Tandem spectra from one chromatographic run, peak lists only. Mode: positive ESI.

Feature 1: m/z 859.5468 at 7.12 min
107.0913 15, 116.0475 15, 121.0669 27, 144.0767 15, 177.1131 24, 243.1584 17, 247.2074 19, 285.2461 21, 288.0849 14, 291.2317 20, 299.2639 25, 440.2846 18, 441.2807 16, 501.2549 17, 526.2974 16, 545.1989 17, 550.1349 14, 559.2120 21, 573.2206 17, 628.6674 15, 671.7385 14, 683.8855 15, 727.4587 26, 734.9246 14, 744.4374 16, 822.5174 27, 858.0248 27, 859.5475 1000

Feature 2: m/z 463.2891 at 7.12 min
98.0357 240, 111.0426 346, 121.0647 237, 127.0404 416, 155.0208 230, 166.0865 240, 171.0650 676, 172.0665 245, 186.0887 242, 188.0713 419, 189.0767 189, 194.0834 230, 199.0989 329, 201.0738 240, 225.0667 215, 228.9755 179, 243.1210 211, 257.1327 319, 271.1522 194, 287.1531 179, 313.2755 215, 337.1689 719, 377.1966 208, 392.2362 262, 393.2278 182, 404.2300 194, 408.7591 206, 461.3406 1000

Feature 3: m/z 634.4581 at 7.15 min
89.0574 310, 121.0657 256, 133.0656 180, 133.0871 689, 147.0818 198, 163.1108 232, 165.0932 250, 177.1151 444, 209.1206 198, 213.1178 149, 221.1394 209, 247.2091 1000, 248.2130 233, 273.2226 158, 291.2336 974, 292.2376 221, 325.2332 198, 331.2277 304, 332.2281 202, 334.2365 231, 334.2758 490, 335.1279 244, 335.2659 355, 349.0063 202, 350.2672 172, 617.4351 256, 618.4275 234, 634.4539 267

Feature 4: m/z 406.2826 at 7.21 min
91.0515 66, 112.9951 43, 119.0447 158, 123.0409 214, 136.0716 1000, 137.0528 53, 137.0754 75, 147.0395 199, 165.0496 613, 182.0762 317

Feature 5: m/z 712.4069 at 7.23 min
87.0403 31, 90.0501 29, 111.0686 33, 121.0619 40, 124.0722 46, 155.0770 31, 158.0769 32, 158.9529 31, 163.1057 33, 166.0863 30, 169.0508 29, 169.0906 32, 177.1165 38, 265.1554 38, 375.2409 27, 383.2645 32, 393.2331 31, 407.2555 33, 410.3264 29, 411.1939 48, 411.2222 44, 429.2561 35, 437.1629 33, 451.2161 53, 495.2380 35, 646.3727 40, 709.9465 36, 712.4065 1000

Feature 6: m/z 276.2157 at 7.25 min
93.0282 42, 94.0684 43, 117.0647 88, 135.0363 45, 148.8081 45, 149.0160 1000, 150.0961 40, 161.9862 42, 162.0695 42, 178.0731 51, 203.0777 59, 205.0952 40, 207.1248 52, 253.1355 127, 259.9729 53, 271.1423 106

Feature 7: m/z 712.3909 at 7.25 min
78.0349 39, 84.0742 36, 111.0375 46, 113.0230 40, 133.0794 57, 144.0691 59, 261.2049 43, 313.2520 39, 343.2062 58, 345.2152 44, 386.2424 39, 391.1649 35, 392.1956 36, 404.2006 43, 407.2607 44, 409.2487 37, 410.1715 37, 411.2102 60, 413.2418 52, 416.1911 38, 477.2471 42, 573.1807 37, 637.9998 43, 646.3594 37, 709.3259 62, 709.4622 36, 709.9086 47, 712.3882 1000

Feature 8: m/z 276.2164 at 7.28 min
95.0509 64, 105.0642 75, 106.0810 73, 109.0810 64, 117.0660 68, 121.0254 73, 148.9252 73, 149.0162 1000, 150.0188 64, 150.1065 68, 161.2084 78, 167.0171 59, 169.0605 60, 175.1419 64, 191.0740 112, 200.0914 64, 203.0747 60, 205.0938 61, 218.1051 110, 233.1352 61, 253.1375 257, 254.1474 59, 256.2524 109, 257.1357 63, 258.1088 59, 260.1440 68, 271.1426 156, 274.2597 88

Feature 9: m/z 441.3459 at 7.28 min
112.0699 1000, 113.0738 83, 126.0843 59, 129.0963 215, 130.0797 137, 154.0790 81, 172.0886 298, 189.1143 797, 190.1187 106, 382.3117 89, 441.3457 42

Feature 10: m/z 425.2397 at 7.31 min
83.0915 67, 85.0987 86, 96.0792 78, 98.9828 73, 111.0357 78, 112.0689 96, 112.9945 112, 114.1299 84, 115.0771 79, 140.0619 67, 155.0084 66, 169.1912 74, 172.0970 102, 174.0357 67, 188.0236 74, 189.1141 116, 199.1104 67, 209.1337 77, 265.1519 79, 285.2332 152, 297.8799 75, 324.3170 191, 325.2354 93, 339.2157 97, 358.2232 151, 390.1779 70, 405.2540 79, 425.2389 1000

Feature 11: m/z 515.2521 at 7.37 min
95.0866 28, 98.9858 29, 121.0674 50, 138.0546 31, 251.1208 29, 262.2259 28, 273.1775 36, 274.1896 32, 275.2032 92, 276.2307 65, 285.2464 28, 291.1890 44, 313.2125 34, 331.2215 228, 332.2322 36, 338.0845 32, 340.0816 43, 341.3018 40, 355.2160 51, 377.8199 31, 382.1717 29, 422.6839 30, 433.3646 28, 466.3650 31, 479.2982 28, 512.3109 36, 513.5126 31, 515.2521 1000

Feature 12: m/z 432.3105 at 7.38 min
50.0282 44, 62.0884 43, 79.0592 56, 95.0499 49, 98.0953 54, 119.0508 136, 120.0807 47, 123.0433 335, 132.0775 41, 134.9765 52, 136.0750 1000, 137.0786 214, 147.0449 86, 147.1185 51, 148.0580 57, 165.0560 728, 166.0549 74, 177.1292 56, 182.0818 349, 199.0986 42, 298.2890 46, 311.0366 46, 311.2941 46, 357.3960 45, 415.2720 59, 429.1414 47, 430.3219 156, 430.3860 58

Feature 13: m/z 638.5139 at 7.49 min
321.2299 154, 322.2627 1000, 323.2648 264, 339.2403 188, 340.2444 47

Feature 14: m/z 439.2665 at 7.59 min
76.8860 43, 141.0164 56, 149.0976 42, 159.0893 65, 163.1117 90, 169.0272 108, 173.0952 68, 188.0745 68, 191.1066 1000, 192.1114 63, 299.2570 187, 300.2616 56, 327.2866 108, 439.2663 887

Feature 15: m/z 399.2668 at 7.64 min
57.9919 132, 95.0819 284, 97.1018 162, 101.0212 641, 109.0984 365, 111.1139 142, 118.0720 130, 120.0777 744, 130.0459 247, 137.0234 142, 175.0570 337, 188.0666 401, 213.1085 142, 227.1099 138, 243.2240 465, 259.2550 170, 296.2890 170, 299.1941 158, 299.2529 845, 299.2878 195, 300.2564 304, 303.1777 191, 303.7017 138, 379.3035 144, 396.2374 193, 397.2483 582, 397.2971 241, 399.2629 1000

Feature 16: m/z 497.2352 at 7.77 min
105.0655 31, 107.0822 31, 108.0967 35, 136.0785 32, 162.0506 38, 172.0364 55, 191.9935 33, 192.1257 33, 199.0958 37, 231.1188 31, 240.7706 31, 263.1597 38, 272.1650 45, 302.7336 37, 304.9166 34, 323.1879 33, 324.9629 30, 325.1672 31, 327.9405 40, 359.6721 34, 393.9295 38, 430.2808 36, 441.7901 34, 453.2507 123, 454.2401 42, 479.2204 44, 495.2632 34, 497.2361 1000

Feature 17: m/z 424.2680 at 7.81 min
95.0912 39, 97.1004 47, 109.0642 39, 112.1163 35, 129.9821 32, 139.0041 34, 142.0587 33, 155.1361 36, 163.1631 45, 171.9681 32, 172.0377 35, 179.0681 36, 188.0634 177, 189.0685 43, 240.9064 34, 245.1538 37, 259.1351 34, 285.2380 36, 298.1682 47, 305.1666 33, 311.1789 48, 329.1898 37, 330.1903 33, 406.2549 37, 421.3227 34, 422.2559 161, 422.3042 48, 424.2678 1000

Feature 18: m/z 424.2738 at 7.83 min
95.0878 110, 97.0977 93, 98.9715 102, 103.0210 106, 116.0693 102, 116.9319 107, 121.1022 104, 126.0521 141, 127.0159 86, 133.1004 90, 135.1102 100, 149.9722 104, 163.1270 103, 168.0383 106, 181.9066 99, 185.0382 96, 188.0632 305, 189.0665 96, 244.0563 106, 256.9552 90, 284.8859 102, 381.2010 129, 382.2186 100, 421.3321 112, 422.2017 94, 422.2601 255, 422.3311 89, 424.2726 1000

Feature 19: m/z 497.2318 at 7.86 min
86.0978 32, 90.9737 29, 101.0669 33, 124.0822 33, 126.8881 27, 135.0984 35, 136.0544 29, 137.1278 27, 162.0495 35, 163.0252 28, 167.9840 28, 183.8392 29, 199.1112 28, 215.1295 28, 232.1611 31, 233.0693 28, 299.1869 45, 301.1978 27, 313.2058 31, 313.2531 28, 397.2749 28, 406.4211 27, 441.2086 52, 442.2088 39, 454.2534 33, 494.2876 33, 494.7650 28, 497.2334 1000

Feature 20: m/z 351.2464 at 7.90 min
87.0972 427, 88.0740 494, 129.9662 335, 136.0575 384, 148.0822 360, 153.1100 494, 170.1044 354, 188.9983 335, 191.1733 384, 193.1658 348, 201.1485 415, 203.0164 366, 213.0946 421, 230.1377 524, 233.1327 378, 233.1904 360, 233.9712 348, 254.8670 354, 256.8703 445, 293.1771 683, 296.1972 342, 305.2385 1000, 306.2456 372, 307.1309 634, 308.1531 390, 311.1826 439, 328.2174 348, 331.2170 342

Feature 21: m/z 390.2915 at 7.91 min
79.0516 71, 81.0688 43, 95.0854 60, 103.0519 64, 120.0786 1000, 121.0627 43, 121.0806 99, 131.0493 57, 149.0558 54, 166.0830 336, 350.2609 77, 390.2942 227

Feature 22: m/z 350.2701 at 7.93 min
74.0920 63, 78.0467 92, 82.9639 83, 121.1033 85, 133.0966 72, 149.1302 63, 158.9628 73, 165.0694 61, 165.0950 86, 189.1272 72, 190.9991 77, 195.0647 66, 227.1338 72, 229.1125 67, 230.1386 250, 230.1729 73, 230.2272 70, 271.1421 74, 305.2467 78, 306.2021 79, 309.1521 66, 311.1873 102, 314.2798 77, 321.2466 71, 328.1718 68, 331.3006 65, 344.2298 71, 350.2694 1000

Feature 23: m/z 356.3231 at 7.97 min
86.0978 626, 87.1011 91, 95.0876 253, 109.1029 54, 123.1208 49, 132.1046 1000, 137.1348 41

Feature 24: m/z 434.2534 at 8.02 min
68.9907 36, 89.9678 34, 93.0676 37, 111.9092 41, 136.0699 65, 145.1017 34, 149.1258 34, 171.0301 37, 173.0064 35, 174.0146 35, 188.0243 36, 190.0770 40, 198.0802 35, 209.0873 37, 244.1520 35, 273.1707 34, 276.1258 40, 276.2209 66, 293.1684 36, 299.1778 72, 310.7809 40, 313.1720 44, 315.1766 33, 343.8583 35, 416.2379 57, 431.2472 36, 432.2415 218, 434.2533 1000

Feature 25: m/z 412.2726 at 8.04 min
95.0805 111, 107.0524 136, 120.0752 197, 120.9706 107, 123.1096 107, 134.0190 111, 136.0495 132, 145.0871 119, 154.0549 115, 155.0113 213, 181.1507 119, 188.0658 308, 189.0668 207, 200.1248 113, 203.0913 115, 210.0511 146, 215.1408 113, 273.1901 117, 299.1800 159, 300.1793 172, 301.1304 109, 325.0963 111, 343.2057 182, 344.2561 128, 345.2277 178, 374.2263 121, 410.2602 341, 412.2711 1000

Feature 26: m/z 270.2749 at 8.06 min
85.0940 47, 88.0723 36, 89.0580 36, 93.0509 32, 97.0630 49, 99.8698 31, 102.0894 92, 107.0827 62, 109.0555 35, 109.1003 40, 111.0750 67, 116.1042 58, 128.0640 37, 130.0771 33, 133.0952 32, 135.0390 36, 145.0964 53, 159.1205 43, 161.0951 37, 173.1297 39, 175.1514 32, 186.1803 42, 188.1155 47, 201.1632 54, 214.2131 57, 228.2286 40, 258.1967 54, 270.2748 1000

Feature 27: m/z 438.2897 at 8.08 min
111.1121 49, 114.0843 56, 120.0635 68, 122.9318 59, 125.0724 90, 129.0995 49, 137.0923 49, 143.1170 53, 169.0894 57, 181.0850 56, 188.0642 309, 209.1833 49, 236.1349 56, 237.0063 51, 249.1486 54, 253.1202 57, 269.2209 50, 290.2467 53, 291.2248 49, 299.2531 74, 310.9088 50, 317.2431 49, 327.2203 52, 334.1791 51, 334.8153 49, 435.2612 70, 436.4169 54, 438.2892 1000

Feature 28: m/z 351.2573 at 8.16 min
54.9452 638, 97.0467 510, 122.1001 670, 124.0917 649, 129.0838 564, 149.0980 649, 151.0390 553, 161.9322 787, 165.0178 638, 171.0996 542, 180.9899 670, 194.0882 627, 207.1773 521, 210.9946 617, 213.0121 766, 222.0570 564, 222.9140 521, 266.8677 606, 272.1415 532, 275.2131 574, 292.2283 553, 307.2029 532, 310.2333 510, 317.3325 670, 318.2574 500, 325.2135 521, 348.8561 766, 349.2795 1000

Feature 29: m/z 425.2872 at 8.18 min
95.0846 96, 100.9691 114, 112.8960 105, 129.0926 130, 129.1084 101, 141.0625 100, 147.0776 98, 155.0743 101, 165.0631 112, 169.0224 117, 173.0992 116, 177.0975 96, 184.1425 117, 195.0744 98, 221.2299 133, 242.1642 105, 285.2339 103, 287.1744 130, 291.2074 103, 299.1936 133, 308.9087 121, 324.3285 158, 342.1833 117, 344.2162 107, 401.2963 109, 423.2629 110, 423.3000 167, 425.2881 1000

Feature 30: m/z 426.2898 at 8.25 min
95.0805 53, 101.0253 55, 133.1169 50, 137.1284 43, 138.1382 44, 142.0582 58, 149.0440 43, 153.0188 58, 167.0960 74, 188.0658 166, 189.0187 44, 197.0668 42, 199.1514 53, 203.1776 43, 215.1625 45, 217.1558 45, 249.1390 43, 256.0899 43, 294.2703 49, 324.3250 69, 335.1171 46, 339.1870 44, 367.3769 46, 380.2944 49, 423.2696 43, 424.2773 172, 424.3951 49, 426.2892 1000

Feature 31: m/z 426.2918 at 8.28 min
116.0550 85, 123.1108 90, 167.1016 96, 178.9891 96, 188.0676 209, 189.0749 88, 237.2182 79, 255.0517 85, 269.1206 104, 270.0704 107, 279.1524 87, 297.3211 99, 298.0654 93, 299.1200 91, 301.2278 103, 313.1677 79, 314.2064 88, 316.1509 104, 324.3250 145, 324.3937 84, 325.3280 104, 366.1102 107, 376.2516 82, 383.1972 82, 423.2566 93, 424.2800 430, 424.4828 94, 426.2905 1000

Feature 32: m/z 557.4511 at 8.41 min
301.2114 1000, 302.2160 207, 303.2184 53

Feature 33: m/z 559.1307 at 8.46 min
63.9141 42, 101.0550 36, 149.0150 37, 152.1006 38, 224.0627 61, 225.0462 127, 227.0383 56, 247.2235 38, 267.2298 38, 269.0007 46, 281.0526 37, 282.0499 71, 283.0456 54, 299.0627 61, 301.0591 47, 301.2121 287, 302.2180 71, 349.7967 35, 355.2587 43, 357.0689 92, 370.3877 37, 416.4255 40, 441.3467 36, 463.4803 35, 507.2342 36, 519.2649 61, 557.3642 60, 559.1302 1000

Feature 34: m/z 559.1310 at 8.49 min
146.9137 108, 149.0296 108, 167.9876 108, 217.0453 134, 223.0604 106, 224.0689 121, 227.0423 102, 228.0408 195, 240.9358 109, 247.1142 130, 274.0909 102, 275.1913 134, 287.0026 104, 299.2684 102, 301.1732 109, 301.2131 746, 302.2132 200, 303.0840 104, 318.1508 124, 322.8603 104, 326.1872 111, 357.0682 126, 421.3445 109, 422.2223 109, 439.3569 102, 440.3200 128, 462.3170 117, 559.1315 1000

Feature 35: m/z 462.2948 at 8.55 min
95.0815 71, 99.0883 66, 107.0826 49, 130.0906 65, 149.0879 53, 149.1097 50, 151.0947 70, 152.0517 56, 166.0838 53, 172.1146 52, 188.0067 56, 191.0307 54, 202.1312 62, 203.1329 51, 210.0510 80, 213.1241 52, 225.0518 50, 286.1345 51, 325.1326 57, 328.2658 51, 347.1361 67, 352.2491 54, 359.2427 84, 406.3217 55, 431.4193 56, 442.1909 61, 444.2751 54, 462.2941 1000

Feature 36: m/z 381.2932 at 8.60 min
86.0950 732, 95.0819 315, 109.1019 447, 121.1011 375, 123.1127 339, 127.0350 345, 129.0460 327, 132.1004 494, 147.1146 405, 163.1438 387, 174.1031 381, 177.0851 322, 181.1985 333, 189.0828 315, 194.1405 417, 205.1929 405, 213.1624 327, 214.2534 619, 215.1319 417, 269.0789 387, 315.2256 524, 316.2331 322, 331.3163 345, 338.3367 322, 343.2147 315, 351.2334 375, 364.3295 482, 381.2887 1000

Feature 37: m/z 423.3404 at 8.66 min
98.0946 131, 107.0459 148, 113.1339 141, 115.0706 156, 136.0679 119, 167.0917 121, 170.8845 143, 177.1219 127, 185.9367 111, 189.0807 123, 207.0973 131, 217.0994 109, 233.0869 111, 242.1717 139, 243.1781 133, 256.0956 129, 266.3314 111, 282.2764 1000, 283.2797 170, 287.1285 113, 316.2943 139, 320.1846 113, 331.2596 135, 378.2617 129, 383.2540 111, 421.2356 176, 421.3359 213, 423.3402 238

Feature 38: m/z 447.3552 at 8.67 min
82.9452 38, 109.1010 32, 120.0808 59, 131.0857 27, 136.0667 29, 147.0487 49, 166.0834 44, 185.0176 29, 221.8544 33, 242.0808 39, 253.0622 28, 268.0948 29, 271.2385 28, 279.2294 29, 282.2799 51, 282.3186 58, 288.1557 32, 305.2754 31, 329.8093 29, 331.2151 28, 339.1601 30, 385.2717 29, 398.9504 32, 407.2440 29, 431.1207 30, 445.2625 36, 445.3144 38, 447.3548 1000

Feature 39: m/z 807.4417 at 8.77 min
80.9459 78, 81.0675 87, 83.0847 74, 198.9825 104, 211.0402 98, 215.2036 109, 229.2241 119, 257.2099 561, 258.2207 78, 271.2270 703, 285.2438 1000, 286.2443 346, 299.2578 329, 299.2916 98, 300.2629 108, 329.2319 76, 396.9279 86, 407.2240 80, 413.2111 78, 496.8253 76, 509.4487 75, 516.3504 84, 549.3588 87, 566.3599 77, 605.5305 77, 748.4887 98, 758.0358 77, 805.5133 91

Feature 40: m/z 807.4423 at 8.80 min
81.0657 97, 123.1125 146, 132.9862 85, 137.0632 115, 160.0600 84, 175.1111 97, 183.1027 107, 201.1940 84, 223.9378 105, 227.1981 85, 243.2358 113, 257.2093 353, 271.2259 862, 272.2310 338, 285.2425 1000, 286.2522 229, 299.2597 244, 300.2573 107, 302.2230 92, 357.9002 84, 409.2683 94, 437.1805 104, 438.7989 84, 563.3763 111, 583.3848 153, 583.8747 84, 748.4778 161, 771.1346 96

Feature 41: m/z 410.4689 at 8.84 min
77.8826 59, 101.9580 57, 106.9929 47, 107.0526 53, 107.0896 66, 109.0965 48, 112.9970 47, 131.0829 47, 143.0904 51, 144.0817 96, 145.0829 85, 151.1455 69, 167.1019 56, 181.1223 51, 193.1268 54, 214.2528 158, 215.2548 48, 242.2835 149, 251.0508 50, 262.1060 72, 304.2159 51, 304.7362 48, 310.3104 48, 323.9247 56, 345.2265 55, 390.6817 60, 408.0252 48, 410.4693 1000

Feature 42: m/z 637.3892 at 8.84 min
61.9896 116, 117.0916 119, 144.0804 111, 155.0738 102, 159.9664 102, 182.8950 116, 188.1015 114, 216.1436 114, 221.1347 134, 234.1749 116, 247.1415 101, 249.1802 101, 285.2397 160, 305.8824 111, 313.2684 112, 323.2238 101, 356.7791 146, 403.2368 154, 410.2328 104, 420.7151 106, 464.7338 101, 468.3019 124, 495.2484 185, 525.1265 102, 552.0112 119, 554.3677 102, 635.3683 112, 637.3923 1000

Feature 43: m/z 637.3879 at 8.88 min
85.1006 164, 87.0409 200, 103.0713 152, 158.9605 179, 166.1192 196, 185.0738 220, 188.1043 191, 232.1290 159, 247.8296 164, 254.1282 152, 266.1834 225, 272.1485 157, 275.2400 155, 322.1989 169, 330.7511 176, 351.2212 167, 363.2593 152, 390.1947 174, 440.1394 164, 474.0064 155, 546.3557 152, 593.3635 162, 595.3326 162, 595.8754 152, 596.0016 155, 612.2919 162, 621.1732 176, 637.3899 1000

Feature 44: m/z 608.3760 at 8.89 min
82.8981 111, 89.0501 115, 102.0688 118, 117.0890 125, 133.0833 184, 142.0867 150, 144.0769 111, 155.0669 117, 166.0889 122, 171.0703 104, 184.8959 110, 227.1382 106, 233.1758 145, 240.2346 120, 242.0498 110, 254.1384 120, 267.1679 110, 275.2375 113, 280.1635 102, 315.1845 106, 331.1848 101, 403.7612 101, 419.2180 118, 428.1127 104, 463.7502 104, 492.3158 122, 509.5832 104, 608.3763 1000

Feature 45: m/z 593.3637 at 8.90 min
111.0448 222, 146.0980 204, 149.0976 185, 155.0768 182, 185.0744 192, 201.1065 210, 209.1276 207, 216.0624 192, 221.1354 213, 222.9037 201, 226.0519 182, 239.2312 207, 256.2121 195, 265.1441 258, 271.1631 195, 338.0808 185, 339.2515 204, 351.1813 207, 361.3004 192, 387.1820 192, 434.2260 185, 471.2764 219, 533.3278 222, 551.8028 261, 573.3261 195, 590.3532 182, 591.3475 222, 593.3670 1000

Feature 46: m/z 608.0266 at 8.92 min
80.0541 133, 102.0647 101, 121.0674 105, 137.1046 115, 144.0814 118, 155.0610 115, 183.0962 107, 240.2327 104, 251.1062 95, 252.8639 120, 288.1462 123, 331.1570 101, 375.1830 104, 419.2172 170, 420.2063 104, 424.8769 98, 438.2642 95, 441.2249 99, 485.7554 114, 509.2764 108, 540.0634 121, 564.0186 98, 569.3180 98, 569.8589 105, 577.3630 109, 593.2037 102, 599.4708 104, 608.0304 1000

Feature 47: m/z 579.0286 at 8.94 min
85.1139 263, 95.0868 314, 96.0858 333, 97.1018 251, 111.0555 361, 147.1235 267, 150.0972 255, 151.1439 247, 163.1535 321, 172.0653 290, 177.1164 380, 181.0911 294, 185.0723 239, 195.1109 239, 242.2823 278, 287.1480 239, 301.1452 251, 318.1455 251, 320.9920 286, 327.2211 251, 327.2425 271, 331.1601 278, 388.2122 259, 552.2990 271, 561.3854 239, 577.3778 525, 577.5114 631, 579.0259 1000

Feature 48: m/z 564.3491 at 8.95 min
111.1100 452, 117.9211 452, 133.1034 407, 145.1173 511, 157.0091 407, 162.1090 496, 174.0371 393, 179.9292 452, 183.0707 422, 184.0970 400, 218.0016 437, 227.1446 533, 239.2470 585, 287.1581 467, 327.2371 400, 335.1054 430, 397.2098 481, 419.2221 400, 441.7361 459, 471.5579 526, 506.3806 393, 507.2747 1000, 522.2994 504, 535.3185 452, 559.7992 444, 561.4021 496, 561.9177 452, 564.3574 556

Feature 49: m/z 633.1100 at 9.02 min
168.0934 50, 186.1193 52, 223.0493 126, 224.0504 53, 227.0246 57, 284.0304 51, 284.9916 58, 299.0385 138, 301.0415 64, 313.1706 80, 327.2023 53, 329.2227 137, 330.2239 154, 330.2694 51, 331.1660 51, 335.0298 92, 355.0450 56, 357.0479 98, 358.9984 62, 360.0176 54, 361.0099 76, 409.3118 53, 433.7317 55, 438.7754 76, 492.9566 51, 630.7110 49, 631.3990 67, 633.1093 1000

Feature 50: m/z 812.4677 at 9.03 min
80.0474 42, 81.0636 42, 95.0762 55, 117.0834 53, 133.0779 88, 146.0891 41, 166.0772 65, 177.1066 49, 186.1111 38, 188.0960 60, 239.1275 58, 271.2127 95, 286.8405 46, 351.7152 42, 496.3078 38, 533.3000 45, 558.6125 37, 567.3098 45, 584.6945 37, 601.0347 40, 614.3239 38, 622.3741 45, 623.6616 38, 746.4227 48, 746.4439 78, 746.9379 53, 809.4805 52, 812.4673 1000

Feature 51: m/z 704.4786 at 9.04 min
95.0796 70, 109.0924 52, 121.0941 51, 135.1084 80, 137.1216 59, 149.1250 62, 151.1383 78, 194.9918 56, 233.2143 44, 239.2240 79, 240.2277 43, 253.2355 93, 282.2598 126, 294.2639 84, 295.2628 42, 296.2747 63, 313.2542 82, 325.2550 54, 327.2036 45, 563.4680 1000, 563.5428 47, 564.4717 477, 565.4805 258, 566.4792 79, 635.1069 41, 639.3471 53, 702.4066 564, 702.9064 358

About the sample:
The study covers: Staphylococcus aureus, Staphylococcus haemolyticus, Acinetobacter pittii, Pantoea conspicua
MS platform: maXis
Preparation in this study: 50% MeOH extraction of bacterial isolates; C18 reversed-phase UHPLC, Bruker maXis Impact QTOF, positive mode LC-MS/MS, 5 uL injection.
Method: C18 reversed phase, positive mode, maXis Impact
Material: bacterial isolate extract
Extract: 50% methanol
Project: Metabolome vs Metagenome Project
